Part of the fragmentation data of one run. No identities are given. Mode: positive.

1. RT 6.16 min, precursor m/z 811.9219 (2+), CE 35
- strong (> 20 %): 680.262 681.045 736.854 737.492
- weak (≤ 20 %): 666.250 666.913 723.080 728.138 788.331 789.085 793.627 794.371 802.357 1065.575 1066.511 1164.637 1165.598 1166.608 1221.760 1222.603 1223.583

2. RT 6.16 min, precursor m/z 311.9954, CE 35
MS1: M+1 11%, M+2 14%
- strong (> 20 %): 204.081 246.098 248.049 269.902 283.985
- weak (≤ 20 %): 176.823 206.116 210.146 211.148 228.133 247.230 249.054 294.226

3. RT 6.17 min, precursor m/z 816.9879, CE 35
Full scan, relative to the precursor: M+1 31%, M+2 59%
- strong (> 20 %): 439.438 440.112 441.988
- weak (≤ 20 %): 242.072 342.156 343.898 345.928 347.896 354.966 404.850 437.990 441.003 443.092 471.199 532.019 533.990 536.154 552.322 606.920 668.793 743.425 798.467

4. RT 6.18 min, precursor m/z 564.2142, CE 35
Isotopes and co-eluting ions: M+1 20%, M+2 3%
- strong (> 20 %): 254.956 416.870
- weak (≤ 20 %): 163.001 416.118

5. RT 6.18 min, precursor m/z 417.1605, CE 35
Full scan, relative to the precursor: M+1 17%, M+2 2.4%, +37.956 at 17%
- strong (> 20 %): 254.940
- weak (≤ 20 %): 162.986 324.907

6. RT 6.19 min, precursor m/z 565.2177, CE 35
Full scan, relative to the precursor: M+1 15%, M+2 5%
- strong (> 20 %): 254.884 416.846
- weak (≤ 20 %): 416.054

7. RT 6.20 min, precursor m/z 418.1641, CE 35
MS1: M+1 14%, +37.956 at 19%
- strong (> 20 %): 255.104 256.021 286.315 325.268 325.952 381.899 400.097 401.349
- weak (≤ 20 %): 183.130 194.092 224.955 228.875 247.282 298.132 329.857 343.175 344.352 354.149 370.040 386.168

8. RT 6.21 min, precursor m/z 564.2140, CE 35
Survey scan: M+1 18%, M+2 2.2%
- strong (> 20 %): 254.940 416.866
- weak (≤ 20 %): 163.037 324.858

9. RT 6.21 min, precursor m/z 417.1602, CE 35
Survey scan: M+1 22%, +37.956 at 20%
- strong (> 20 %): 254.946 399.028
- weak (≤ 20 %): 127.079 145.174 163.083 318.992 324.910

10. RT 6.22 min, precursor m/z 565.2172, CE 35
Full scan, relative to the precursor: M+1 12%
- strong (> 20 %): 254.881 416.880
- weak (≤ 20 %): 256.009 416.267

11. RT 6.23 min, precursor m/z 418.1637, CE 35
- strong (> 20 %): 255.065 310.100 400.143
- weak (≤ 20 %): 148.154 163.190 164.108 171.833 191.034 192.115 198.057 256.153 287.300 307.964 320.069 325.082 325.983 338.077 355.156 368.870 374.124 401.306

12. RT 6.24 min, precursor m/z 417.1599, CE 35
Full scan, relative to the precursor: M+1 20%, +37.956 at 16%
- strong (> 20 %): 254.943 399.040
- weak (≤ 20 %): 144.826 163.007 324.801 381.153 383.929

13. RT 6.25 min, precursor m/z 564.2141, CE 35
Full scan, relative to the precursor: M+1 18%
- strong (> 20 %): 254.916 416.901
- weak (≤ 20 %): 416.152 545.823

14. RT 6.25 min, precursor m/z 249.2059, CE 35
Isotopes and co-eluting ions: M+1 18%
- strong (> 20 %): 115.007 173.008
- weak (≤ 20 %): 101.085 117.085 175.117 231.064

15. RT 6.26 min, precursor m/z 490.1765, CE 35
- strong (> 20 %): 148.018
- weak (≤ 20 %): 327.965 339.133 354.339 471.900

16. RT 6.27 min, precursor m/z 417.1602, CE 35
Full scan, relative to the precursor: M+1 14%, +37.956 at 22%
- strong (> 20 %): 254.961 399.133
- weak (≤ 20 %): 162.831 269.314 280.100 324.724 327.106 354.082 368.697 371.049 380.824

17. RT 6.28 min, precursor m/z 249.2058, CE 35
- strong (> 20 %): 115.071 173.008
- weak (≤ 20 %): 117.063 174.965 231.007

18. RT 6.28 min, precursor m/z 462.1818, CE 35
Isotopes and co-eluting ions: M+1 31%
- strong (> 20 %): 148.138
- weak (≤ 20 %): 192.978 207.145

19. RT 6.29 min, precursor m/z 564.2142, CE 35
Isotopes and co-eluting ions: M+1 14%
- strong (> 20 %): 254.892 416.987 545.959
- weak (≤ 20 %): 368.052 369.013 384.003 393.097 398.219 406.923 416.378 537.442 545.163

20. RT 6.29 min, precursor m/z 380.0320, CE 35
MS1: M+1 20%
- strong (> 20 %): 311.931

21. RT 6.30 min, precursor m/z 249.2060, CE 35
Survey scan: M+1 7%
- strong (> 20 %): 115.007 173.034
- weak (≤ 20 %): 101.064 117.082 175.043 230.976

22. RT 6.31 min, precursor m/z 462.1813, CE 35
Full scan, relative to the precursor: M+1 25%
- strong (> 20 %): 148.067
- weak (≤ 20 %): 192.992 207.065

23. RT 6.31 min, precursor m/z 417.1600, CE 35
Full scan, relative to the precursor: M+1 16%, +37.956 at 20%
- strong (> 20 %): 162.976 255.008 328.948 354.228 371.046 399.076
- weak (≤ 20 %): 164.811 220.986 324.932 349.217 376.265 381.038

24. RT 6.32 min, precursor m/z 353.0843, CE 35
- strong (> 20 %): 191.159 261.296 306.998 308.012 335.220 337.241
- weak (≤ 20 %): 134.040 177.205 185.022 187.040 188.991 207.258 243.023 251.056 262.165 263.236 282.986 289.049 293.071 304.790 311.336 317.390

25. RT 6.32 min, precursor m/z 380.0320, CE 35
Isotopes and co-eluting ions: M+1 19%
- strong (> 20 %): 311.937

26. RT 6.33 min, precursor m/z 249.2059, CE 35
- strong (> 20 %): 115.001 173.030
- weak (≤ 20 %): 101.046 117.104 175.116 231.070

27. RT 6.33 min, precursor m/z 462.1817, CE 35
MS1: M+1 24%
- strong (> 20 %): 148.064
- weak (≤ 20 %): 193.061 207.200 364.242

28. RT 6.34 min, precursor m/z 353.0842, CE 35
- strong (> 20 %): 190.964 285.115 306.892 308.003 311.289 335.137 336.879
- weak (≤ 20 %): 112.938 146.159 161.024 249.078 261.175 262.957 272.129 276.811 278.914 288.240 293.975 308.936 317.243 338.079 344.256

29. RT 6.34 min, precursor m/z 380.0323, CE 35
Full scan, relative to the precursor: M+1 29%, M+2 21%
- strong (> 20 %): 311.899

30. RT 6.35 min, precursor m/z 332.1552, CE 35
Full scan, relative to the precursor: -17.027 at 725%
- strong (> 20 %): 153.043 289.832 290.884 313.910 314.863
- weak (≤ 20 %): 190.242 211.193 216.035 227.133 234.288 235.031 243.999 268.146 275.068 287.900 288.977 322.953

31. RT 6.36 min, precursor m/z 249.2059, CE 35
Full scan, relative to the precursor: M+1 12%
- strong (> 20 %): 173.058
- weak (≤ 20 %): 117.014 175.090 231.083

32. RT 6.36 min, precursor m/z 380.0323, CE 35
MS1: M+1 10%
- strong (> 20 %): 311.929

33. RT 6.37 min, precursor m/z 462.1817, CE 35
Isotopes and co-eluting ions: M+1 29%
- strong (> 20 %): 148.160 193.099
- weak (≤ 20 %): 178.126 190.973 194.129 206.942 208.046 209.103 364.079 388.177 443.781 445.342

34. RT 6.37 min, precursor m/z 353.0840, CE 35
- strong (> 20 %): 306.949 307.993 335.242 337.140
- weak (≤ 20 %): 191.166 196.228 249.287 261.304 262.134 263.020 272.292 277.192 287.211 295.034 311.266 312.218 315.048 344.254

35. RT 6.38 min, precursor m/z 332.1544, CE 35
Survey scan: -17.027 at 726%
- strong (> 20 %): 153.097 236.155 241.955 251.855 271.897 286.119 287.896 290.892 314.012 314.875 322.657
- weak (≤ 20 %): 225.853 255.949 261.166 268.155 273.763 283.912 288.966 289.964 296.188 303.921 308.996

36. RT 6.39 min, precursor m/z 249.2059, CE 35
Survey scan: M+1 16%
- strong (> 20 %): 115.063 173.015
- weak (≤ 20 %): 101.076 117.022 175.216 230.889

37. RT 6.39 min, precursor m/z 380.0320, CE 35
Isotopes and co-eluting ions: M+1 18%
- strong (> 20 %): 311.923

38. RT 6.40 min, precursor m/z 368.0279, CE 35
- strong (> 20 %): 248.151 259.981 272.037 290.114 302.169 304.159 307.931 324.210 338.063 349.308 350.097
- weak (≤ 20 %): 169.897 215.987 236.204 276.102 277.814 280.021 327.156 332.016 333.135 340.155 351.006

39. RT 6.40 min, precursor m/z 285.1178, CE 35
- strong (> 20 %): 123.158 125.019 147.038 155.191 161.105 169.171 189.161 197.168 223.082 225.195 239.115 243.225 267.164 269.024
- weak (≤ 20 %): 95.101 173.184 187.054 211.269 241.866 255.089 257.200 270.065

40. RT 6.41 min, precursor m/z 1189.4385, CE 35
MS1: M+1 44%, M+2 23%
- strong (> 20 %): 968.560 1159.087 1171.215

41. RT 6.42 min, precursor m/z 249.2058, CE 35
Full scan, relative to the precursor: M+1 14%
- strong (> 20 %): 114.973 173.100
- weak (≤ 20 %): 100.997 117.095 175.048 231.040

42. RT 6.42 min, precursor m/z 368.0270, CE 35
- strong (> 20 %): 290.124 302.100 304.258 307.895 324.171 327.146 349.978
- weak (≤ 20 %): 198.233 235.065 260.059 272.134 278.117 287.125 319.999 332.119 351.248 353.323

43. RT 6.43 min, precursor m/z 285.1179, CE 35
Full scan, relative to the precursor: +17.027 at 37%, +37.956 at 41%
- strong (> 20 %): 123.093 147.136 155.185 186.975 197.200 222.988 225.164 228.786 243.167 267.137 269.088
- weak (≤ 20 %): 87.113 105.016 109.091 125.033 189.239 213.176 239.198 243.926 249.032 266.126 279.182

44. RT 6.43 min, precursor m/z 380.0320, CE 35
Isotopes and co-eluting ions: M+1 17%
- strong (> 20 %): 311.853

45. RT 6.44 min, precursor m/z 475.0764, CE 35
- strong (> 20 %): 339.104
- weak (≤ 20 %): 338.198 456.879

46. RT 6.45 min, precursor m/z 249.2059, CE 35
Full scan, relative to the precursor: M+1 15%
- strong (> 20 %): 115.046 173.015
- weak (≤ 20 %): 101.076 117.071 175.195 230.882

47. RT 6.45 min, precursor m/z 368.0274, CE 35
- strong (> 20 %): 253.182 304.160 308.062 324.153 327.298 350.045 351.267
- weak (≤ 20 %): 155.946 217.993 232.014 236.223 249.716 274.144 278.019 287.076 290.127 309.299 321.925 331.983 336.158 338.176 349.303

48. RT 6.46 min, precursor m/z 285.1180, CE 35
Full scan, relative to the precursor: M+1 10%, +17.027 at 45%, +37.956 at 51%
- strong (> 20 %): 123.005 125.098 155.203 161.116 211.181 223.042 225.137 239.236 243.284 267.053 269.060
- weak (≤ 20 %): 105.144 136.164 148.852 183.191 187.150 189.117 215.240 240.025 253.096 257.234 264.072

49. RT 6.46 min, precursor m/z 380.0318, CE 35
- strong (> 20 %): 311.997
- weak (≤ 20 %): 311.284

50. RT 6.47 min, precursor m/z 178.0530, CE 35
- strong (> 20 %): 88.052
- weak (≤ 20 %): 90.990

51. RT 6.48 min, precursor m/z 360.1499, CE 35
- strong (> 20 %): 324.883 342.783
- weak (≤ 20 %): 163.092 180.027 198.045 288.990 306.900 323.990 341.923

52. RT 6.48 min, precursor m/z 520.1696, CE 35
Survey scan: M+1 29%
- strong (> 20 %): 178.042
- weak (≤ 20 %): 281.156 339.794 357.778 503.988

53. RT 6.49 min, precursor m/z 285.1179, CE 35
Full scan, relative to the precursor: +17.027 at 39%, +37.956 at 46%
- strong (> 20 %): 123.142 187.122 197.177 223.013 243.247 267.232 269.102
- weak (≤ 20 %): 87.085 104.988 143.067 147.174 161.002 169.199 175.140 185.050 186.228 225.267 229.173 239.079 249.174 256.234 270.147

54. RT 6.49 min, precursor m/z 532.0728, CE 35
- strong (> 20 %): 362.137 396.911
- weak (≤ 20 %): 277.045 281.089 306.899 336.809 514.853

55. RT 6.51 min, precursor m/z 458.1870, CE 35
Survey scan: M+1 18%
- strong (> 20 %): 295.904 360.193 368.057 384.313 439.250
- weak (≤ 20 %): 261.112

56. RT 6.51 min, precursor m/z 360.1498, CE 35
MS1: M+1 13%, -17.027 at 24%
- strong (> 20 %): 324.811 342.722
- weak (≤ 20 %): 127.161 162.931 180.166 198.163 276.786 288.809 306.830 324.079

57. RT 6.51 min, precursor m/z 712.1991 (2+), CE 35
- strong (> 20 %): 369.917 540.890 738.877
- weak (≤ 20 %): 289.100 577.009

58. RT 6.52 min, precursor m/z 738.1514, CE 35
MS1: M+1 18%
- strong (> 20 %): 275.977 293.949 395.954 414.135 455.934 539.815 557.572 575.625
- weak (≤ 20 %): 209.845 324.125 336.286 354.057 360.277 377.869 428.867 485.878 576.264 617.682 693.473

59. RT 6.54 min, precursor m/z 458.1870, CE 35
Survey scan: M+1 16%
- strong (> 20 %): 295.976 341.915 367.844 370.365 396.779 439.292 439.977

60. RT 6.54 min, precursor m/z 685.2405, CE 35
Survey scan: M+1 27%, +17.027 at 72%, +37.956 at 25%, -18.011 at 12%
- strong (> 20 %): 325.860 341.227 342.147 355.720 429.198 430.132 513.711 523.108 668.324
- weak (≤ 20 %): 354.893 356.360 357.960 414.931 472.098 649.091

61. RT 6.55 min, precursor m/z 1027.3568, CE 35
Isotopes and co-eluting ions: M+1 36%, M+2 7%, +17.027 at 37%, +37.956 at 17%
- strong (> 20 %): 683.995 687.106 759.539 998.226

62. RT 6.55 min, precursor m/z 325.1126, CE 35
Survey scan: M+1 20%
- strong (> 20 %): 162.959 268.130 270.928 288.258 288.897
- weak (≤ 20 %): 127.147 145.099 246.966 253.110 258.929 269.160 306.979

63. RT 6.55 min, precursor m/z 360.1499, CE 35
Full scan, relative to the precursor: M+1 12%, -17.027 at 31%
- strong (> 20 %): 324.266 324.935 342.986
- weak (≤ 20 %): 127.110 162.961 180.036 198.035 258.989 276.719 288.236 289.014 306.737 342.214

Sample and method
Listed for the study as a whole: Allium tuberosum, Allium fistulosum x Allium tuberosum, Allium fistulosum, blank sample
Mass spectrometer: LTQ-FT (Thermo Fisher Scientific)
Run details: tissue: leaf; cultivar: Kinumidori; organism: Allium tuberosum
Data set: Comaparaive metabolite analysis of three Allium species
